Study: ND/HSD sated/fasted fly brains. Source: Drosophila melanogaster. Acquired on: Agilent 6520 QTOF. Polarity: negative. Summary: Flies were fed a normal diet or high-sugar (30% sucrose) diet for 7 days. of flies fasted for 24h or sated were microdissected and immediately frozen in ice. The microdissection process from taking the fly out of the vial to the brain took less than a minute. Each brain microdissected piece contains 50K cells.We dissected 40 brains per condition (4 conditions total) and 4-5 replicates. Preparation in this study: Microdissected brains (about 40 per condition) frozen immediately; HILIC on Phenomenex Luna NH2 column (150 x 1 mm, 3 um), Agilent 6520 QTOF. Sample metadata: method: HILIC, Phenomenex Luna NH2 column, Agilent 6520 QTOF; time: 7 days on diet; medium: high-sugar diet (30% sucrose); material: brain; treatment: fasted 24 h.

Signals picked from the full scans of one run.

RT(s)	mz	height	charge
1149	594.967	7.2e2	-
1149	462.955	7.0e2	-
1150	576.956	1.7e3	-
1150	480.967	1.4e3	-
1150	326.915	1.1e3	-
1150	351.013	9.2e2	-
1150	356.250	8.7e2	-
1150	422.000	8.7e2	-
1150	446.997	7.5e2	-
1151	440.889	1.0e3	-
1151	174.166	8.0e2	-
1152	155.951	1.8e3	-
1152	414.983	1.5e3	-
1152	248.978	1.2e3	-
1152	422.987	9.2e2	-
1152	114.934	6.4e2	-
1152	490.816	6.3e2	-
1153	166.030	1.5e3	-
1153	132.941	1.3e3	-
1153	293.900	1.2e3	-
1153	440.877	1.2e3	-
1153	272.886	1.1e3	-
1153	294.893	1.0e3	-
1153	312.908	8.7e2	-
1153	500.844	8.3e2	-
1153	492.960	8.3e2	-
1154	293.894	1.4e3	-
1154	426.085	1.2e3	-
1154	255.240	1.1e3	-
1154	578.819	1.0e3	-
1154	628.062	9.9e2	-
1154	112.944	9.3e2	-
1154	150.944	8.3e2	-
1155	233.927	1.9e3	-
1155	370.872	1.6e3	-
1155	395.871	1.3e3	-
1155	628.055	1.2e3	-
1155	531.321	1.1e3	-
1155	114.023	9.8e2	-
1155	330.907	7.0e2	-
1155	59.016	6.9e2	-
1155	318.895	6.3e2	-
1156	352.861	1.8e3	-
1156	412.830	1.2e3	-
1156	348.913	1.1e3	-
1156	302.540	8.1e2	-
1156	409.193	7.9e2	-
1156	227.208	6.4e2	-
1157	414.876	1.3e3	1
1157	426.888	8.7e2	-
1157	176.933	8.1e2	-
1157	98.956	7.8e2	-
1157	416.273	6.4e2	-
1158	518.853	1.1e3	-
1158	427.081	9.2e2	-
1159	329.033	1.5e3	-
1159	132.939	1.5e3	-
1159	198.956	1.5e3	-
1159	274.887	1.3e3	-
1159	270.938	9.4e2	-
1159	259.925	8.2e2	-
1160	194.940	1.9e3	-
1160	156.949	1.8e3	-
1160	398.866	1.6e3	-
1160	444.907	1.4e3	-
1160	475.842	1.2e3	-
1160	430.835	8.6e2	-
1160	473.847	8.1e2	-
1161	287.954	1.2e3	-
1161	587.030	1.2e3	-
1161	456.834	1.1e3	-
1161	112.939	9.9e2	-
1161	340.935	9.4e2	-
1161	214.919	8.4e2	-
1161	418.910	8.2e2	-
1161	192.959	6.4e2	-
1162	335.904	2.0e3	-
1162	270.886	1.0e3	-
1162	311.907	7.6e2	-
1162	503.961	7.5e2	-
1162	535.809	7.2e2	-
1162	283.267	6.6e2	-
1163	364.893	8.8e2	-
1163	138.942	8.2e2	-
1163	171.068	8.1e2	-
1163	176.931	7.9e2	-
1164	210.921	2.0e3	-
1164	155.948	1.8e3	-
1164	306.079	1.8e3	-
1164	476.843	9.6e2	-
1165	116.965	2.0e3	-
1165	412.825	1.1e3	-
1165	196.906	9.4e2	-
1165	312.904	9.1e2	-
1165	137.939	6.9e2	-
1166	208.936	1.8e3	-
1166	534.810	1.5e3	-
1166	784.150	1.5e3	1
1166	270.880	9.6e2	-
1167	192.905	1.0e3	-
1167	134.973	8.7e2	-
1168	257.924	9.3e2	-
1168	259.920	8.1e2	-
1168	171.139	7.2e2	-
1169	675.971	7.6e2	-
1170	561.978	2.1e3	-
1170	657.963	1.8e3	1
1170	597.997	1.6e3	-
1170	255.235	1.0e3	-
1170	639.951	9.5e2	-
1170	114.929	8.5e2	-
1170	735.944	7.7e2	-
1170	399.029	7.3e2	-
1170	208.071	7.2e2	-
1170	587.977	6.7e2	-
1171	134.048	2.0e3	-
1171	450.031	1.4e3	-
1171	528.009	9.5e2	-
1171	98.952	8.4e2	-
1171	605.983	7.6e2	-
1171	731.076	6.7e2	-
1171	509.993	6.6e2	-
1171	565.944	6.5e2	-
1172	383.058	1.4e3	-
1172	211.001	1.4e3	-
1172	248.972	1.2e3	-
1172	715.099	1.1e3	-
1172	1041.040	1.0e3	-
1172	691.980	7.1e2	-
1173	330.901	1.1e3	-
1173	141.016	6.8e2	-
1174	459.051	2.0e3	-
1174	481.987	1.5e3	-
1174	294.887	1.1e3	-
1174	563.983	9.7e2	-
1174	372.856	9.7e2	-
1174	143.108	7.8e2	-
1175	350.853	1.2e3	-
1175	512.081	1.1e3	-
1175	691.974	8.0e2	-
1175	534.067	6.5e2	-
1178	365.164	9.8e2	-
1179	353.027	1.4e3	-
1181	202.975	1.5e3	-
1181	300.951	7.9e2	-
1182	329.030	8.6e2	-
1183	96.971	1.5e3	-
1183	450.830	8.7e2	-
1184	156.941	2.1e3	-
1184	336.888	1.4e3	-
1186	278.919	7.7e2	-
1187	334.876	2.0e3	-
1187	152.931	7.1e2	-
1188	272.874	2.1e3	-
1188	330.888	1.2e3	-
1188	280.910	7.0e2	-
1189	255.233	1.1e3	-
1190	214.938	1.1e3	-
1191	276.895	1.1e3	-
1191	350.850	1.1e3	-
1191	118.953	9.9e2	-
1192	358.884	7.7e2	-
1193	256.897	1.5e3	-
1193	436.818	9.2e2	-
1194	156.940	1.9e3	-
1194	316.874	7.2e2	-
1195	432.825	1.6e3	-
1195	356.848	1.5e3	-
1195	265.042	7.3e2	-
1196	392.857	1.6e3	1
1196	394.842	1.2e3	-
1196	452.825	7.7e2	-
1196	528.807	7.0e2	-
1196	510.799	6.4e2	-
1197	512.791	1.1e3	-
1197	691.978	6.6e2	-
1197	134.928	6.4e2	-
1198	398.852	1.5e3	1
1198	196.928	1.4e3	-
1198	450.834	1.3e3	1
1198	416.865	1.3e3	-
1198	486.856	1.2e3	1
1198	468.844	1.1e3	-
1198	880.025	1.0e3	-
1198	295.879	7.9e2	-
1198	477.828	7.6e2	-
1198	373.855	7.2e2	-
1199	292.889	2.2e3	-
1199	408.879	1.8e3	-
1199	313.889	1.4e3	-
1199	354.852	1.3e3	-
1199	132.934	1.1e3	-
1199	214.935	1.1e3	-
1199	310.896	9.4e2	-
1199	554.810	8.6e2	-
1199	260.911	7.3e2	-
1199	474.833	6.9e2	-
1199	397.857	6.8e2	-
1200	171.140	7.7e2	-
1200	478.827	7.5e2	-
